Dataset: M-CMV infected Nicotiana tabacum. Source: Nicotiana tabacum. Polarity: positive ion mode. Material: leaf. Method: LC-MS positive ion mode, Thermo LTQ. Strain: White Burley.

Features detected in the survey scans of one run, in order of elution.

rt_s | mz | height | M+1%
39 | 933.8 | 2.7e4 | -
39 | 994.3 | 2.6e4 | -
39 | 876.7 | 2.5e4 | -
39 | 981.8 | 2.5e4 | 85
39 | 909.4 | 2.5e4 | -
39 | 978.1 | 2.4e4 | -
39 | 394.1 | 2.3e4 | -
39 | 136.9 | 2.2e4 | -
39 | 924.7 | 2.2e4 | -
39 | 633.9 | 2.1e4 | -
39 | 222.2 | 2.1e4 | -
39 | 866.6 | 2.1e4 | -
39 | 973.4 | 2.1e4 | -
39 | 896.7 | 2.1e4 | -
39 | 707.1 | 2.0e4 | -
39 | 302.9 | 2.0e4 | -
39 | 927.5 | 2.0e4 | -
39 | 156.1 | 1.9e4 | -
39 | 757.7 | 1.7e4 | -
39 | 812.4 | 1.7e4 | -
39 | 968.8 | 1.6e4 | -
39 | 971.3 | 1.6e4 | -
39 | 965.4 | 1.6e4 | -
39 | 371.0 | 1.5e4 | -
39 | 999.7 | 1.5e4 | -
39 | 773.8 | 1.4e4 | -
39 | 721.4 | 1.3e4 | -
40 | 278.4 | 6.4e4 | -
40 | 875.2 | 2.1e4 | -
40 | 320.2 | 5.1e4 | -
40 | 313.9 | 1.6e4 | -
40 | 306.4 | 2.9e4 | -
40 | 130.1 | 2.2e4 | -
41 | 152.0 | 5.2e4 | -
41 | 333.3 | 3.7e4 | -
41 | 290.2 | 3.2e4 | -
41 | 295.0 | 2.7e4 | -
41 | 376.0 | 2.5e4 | 32
41 | 250.1 | 1.3e4 | -
41 | 220.0 | 6.2e4 | -
41 | 284.0 | 4.7e4 | -
41 | 355.2 | 3.6e4 | -
41 | 327.4 | 3.3e4 | -
41 | 251.1 | 2.2e4 | -
41 | 368.1 | 2.1e4 | -
41 | 331.3 | 1.7e4 | -
41 | 183.1 | 1.7e4 | -
41 | 392.0 | 1.4e4 | -
41 | 86.1 | 1.3e4 | -
41 | 300.2 | 1.3e4 | -
42 | 265.1 | 7.4e4 | 21
42 | 176.1 | 7.4e4 | -
42 | 332.1 | 6.8e4 | -
42 | 194.9 | 6.0e4 | -
42 | 349.1 | 3.1e4 | -
42 | 367.3 | 3.0e4 | -
42 | 213.0 | 2.9e4 | -
42 | 328.0 | 2.6e4 | 30
42 | 96.9 | 2.4e4 | -
42 | 221.1 | 1.8e4 | -
42 | 296.1 | 1.6e4 | -
42 | 472.9 | 1.5e4 | 15
42 | 325.0 | 7.1e4 | 18
42 | 166.1 | 5.0e4 | -
42 | 360.2 | 3.7e4 | 31
42 | 246.3 | 3.4e4 | -
42 | 153.1 | 3.4e4 | -
42 | 261.1 | 2.5e4 | -
42 | 114.1 | 2.5e4 | -
42 | 214.1 | 1.8e4 | -
42 | 248.1 | 1.4e4 | -
42 | 140.1 | 1.3e4 | -
42 | 390.3 | 1.3e4 | -
43 | 177.0 | 7.0e4 | -
43 | 285.2 | 3.8e4 | -
43 | 192.2 | 3.2e4 | -
43 | 127.1 | 3.1e4 | -
43 | 136.2 | 2.4e4 | -
43 | 249.1 | 2.3e4 | -
43 | 108.0 | 1.4e4 | -
43 | 180.2 | 7.1e4 | -
43 | 99.0 | 3.3e4 | -
43 | 222.1 | 3.2e4 | -
43 | 256.1 | 1.6e4 | -
43 | 298.0 | 1.4e4 | -
43 | 306.2 | 1.3e4 | -
43 | 310.2 | 5.1e4 | 32
43 | 100.1 | 5.1e4 | -
43 | 129.1 | 4.9e4 | -
43 | 159.1 | 2.3e4 | -
43 | 89.0 | 2.1e4 | -
43 | 235.1 | 1.4e4 | -
44 | 373.4 | 6.7e4 | -
44 | 146.1 | 3.4e4 | -
44 | 125.0 | 2.9e4 | -
44 | 247.1 | 2.5e4 | -
44 | 472.1 | 1.5e4 | -
44 | 161.1 | 4.3e4 | -
44 | 110.1 | 3.9e4 | -
44 | 111.0 | 3.1e4 | -
44 | 197.3 | 2.7e4 | -
44 | 91.9 | 2.4e4 | -
44 | 252.0 | 1.9e4 | -
45 | 115.1 | 4.4e4 | -
45 | 455.2 | 1.7e4 | -
45 | 231.0 | 6.7e4 | -
45 | 514.9 | 2.5e4 | 26
45 | 340.1 | 2.5e4 | -
45 | 278.1 | 2.0e4 | -
45 | 393.9 | 1.4e4 | -
45 | 433.5 | 5.0e4 | -
45 | 308.0 | 4.3e4 | -
45 | 234.1 | 4.3e4 | -
45 | 849.9 | 2.9e4 | 29
45 | 269.1 | 2.3e4 | -
45 | 291.1 | 1.8e4 | -
45 | 372.3 | 1.4e4 | -
46 | 255.1 | 6.0e4 | -
46 | 370.2 | 3.6e4 | -
48 | 401.7 | 3.0e4 | 27
48 | 310.0 | 1.5e4 | -
48 | 184.1 | 6.9e4 | -
48 | 274.2 | 5.4e4 | 28
48 | 215.2 | 2.5e4 | -
48 | 240.1 | 1.8e4 | -
49 | 185.1 | 3.9e4 | -
49 | 474.9 | 3.7e4 | 19
49 | 224.2 | 2.9e4 | -
49 | 441.3 | 1.4e4 | -
49 | 589.9 | 1.3e4 | -
49 | 816.9 | 4.3e4 | 29
49 | 783.0 | 4.0e4 | 18
49 | 343.1 | 3.0e4 | -
49 | 932.0 | 1.4e4 | 54
49 | 819.1 | 1.3e4 | -
50 | 325.0 | 3.6e4 | 25
50 | 737.9 | 2.4e4 | 36
50 | 244.2 | 2.4e4 | -
50 | 684.7 | 2.3e4 | 38
50 | 365.2 | 2.0e4 | -
50 | 522.1 | 1.7e4 | 30
50 | 440.9 | 1.7e4 | -
50 | 218.2 | 1.6e4 | -
50 | 816.4 | 1.6e4 | -
50 | 474.6 | 3.2e4 | -
51 | 179.2 | 5.5e4 | -
51 | 254.4 | 2.7e4 | -
51 | 151.2 | 7.4e4 | -
51 | 182.1 | 5.2e4 | -
51 | 190.1 | 4.9e4 | -
51 | 248.0 | 4.0e4 | -
51 | 138.1 | 3.8e4 | -
51 | 277.3 | 2.2e4 | -
51 | 251.2 | 1.5e4 | -
51 | 306.2 | 1.4e4 | -
52 | 206.2 | 4.5e4 | -
52 | 264.2 | 4.5e4 | 21
52 | 266.1 | 1.4e4 | -
52 | 684.2 | 1.3e4 | 28
52 | 162.2 | 5.2e4 | -
52 | 267.1 | 3.7e4 | 29
52 | 584.0 | 2.8e4 | 19
52 | 249.1 | 2.2e4 | -
52 | 236.1 | 1.8e4 | -
52 | 285.2 | 1.7e4 | -
52 | 419.9 | 1.4e4 | -
52 | 158.1 | 1.3e4 | -
52 | 445.1 | 1.3e4 | -
52 | 457.0 | 1.3e4 | -
53 | 133.0 | 6.6e4 | -
53 | 166.8 | 6.1e4 | -
53 | 285.6 | 2.5e4 | -
53 | 436.9 | 2.3e4 | 25
53 | 472.9 | 2.1e4 | -
53 | 455.8 | 1.3e4 | -
53 | 472.6 | 2.9e4 | -
54 | 340.2 | 6.1e4 | -
54 | 157.0 | 5.6e4 | -
54 | 192.1 | 3.2e4 | -
54 | 203.1 | 2.1e4 | -
54 | 214.1 | 2.0e4 | -
54 | 325.1 | 1.9e4 | -
54 | 380.0 | 1.3e4 | 34
54 | 161.1 | 7.5e4 | -
54 | 278.5 | 2.9e4 | -
54 | 320.1 | 1.6e4 | -
54 | 456.8 | 1.4e4 | -
54 | 472.1 | 1.4e4 | -
54 | 269.9 | 3.5e4 | -
54 | 247.3 | 2.0e4 | -
54 | 610.1 | 1.9e4 | 29
55 | 270.9 | 6.0e4 | -
55 | 209.0 | 5.7e4 | -
55 | 413.9 | 2.9e4 | -
55 | 369.1 | 2.1e4 | 26
55 | 624.2 | 1.9e4 | 32
55 | 251.1 | 1.4e4 | -
56 | 341.2 | 4.1e4 | 29
56 | 246.3 | 3.6e4 | -
56 | 303.1 | 3.6e4 | -
